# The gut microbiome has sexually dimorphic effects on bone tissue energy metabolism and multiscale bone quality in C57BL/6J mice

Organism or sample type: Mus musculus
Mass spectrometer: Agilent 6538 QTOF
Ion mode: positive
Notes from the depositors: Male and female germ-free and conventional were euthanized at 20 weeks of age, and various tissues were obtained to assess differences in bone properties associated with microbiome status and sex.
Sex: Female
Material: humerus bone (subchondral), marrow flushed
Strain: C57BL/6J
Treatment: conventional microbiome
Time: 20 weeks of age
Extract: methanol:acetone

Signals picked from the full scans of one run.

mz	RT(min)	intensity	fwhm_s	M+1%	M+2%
124.160	11.47	1.2e3	33	-	-
318.871	11.47	1.2e3	7	-	-
289.119	11.47	1.1e3	20	-	-
124.183	11.47	7.9e2	10	-	-
134.891	11.49	1.8e3	31	-	-
174.874	11.49	1.7e3	34	-	-
200.852	11.49	1.4e3	31	-	-
132.063	11.52	1.4e3	35	-	-
113.939	11.54	2.0e3	37	-	-
130.998	11.54	1.9e3	76	-	-
381.291	11.54	1.1e3	20	-	-
184.883	11.56	4.6e3	102	-	-
112.987	11.56	9.2e2	12	-	-
124.287	11.56	7.0e2	11	-	-
213.881	11.58	1.8e3	30	-	-
128.948	11.58	1.6e3	15	-	-
305.148	11.58	1.4e3	15	-	-
245.095	11.61	1.7e3	189	-	-
110.974	11.61	1.4e3	25	-	-
148.906	11.63	1.5e3	40	-	-
1521.958	11.63	1.0e3	31	-	-
164.925	11.65	2.0e3	124	-	-
178.884	11.68	1.3e3	11	-	-
124.163	11.68	1.0e3	20	-	-
124.260	11.68	8.3e2	12	-	-
213.886	11.72	1.9e3	23	-	-
1243.947	11.72	9.8e2	14	-	-
123.054	11.74	2.0e3	38	-	-
132.899	11.74	1.7e3	46	-	-
100.928	11.77	2.0e3	91	-	-
120.078	11.77	1.2e3	22	-	-
111.965	11.77	1.0e3	16	-	-
243.936	11.79	1.4e3	80	-	-
161.101	11.79	1.1e3	56	-	-
272.873	11.79	8.0e2	12	-	-
108.961	11.81	3.5e3	20	-	-
126.961	11.81	3.1e3	22	-	-
141.953	11.81	3.0e3	59	-	-
110.956	11.81	1.4e3	18	-	-
220.880	11.86	1.5e3	35	-	-
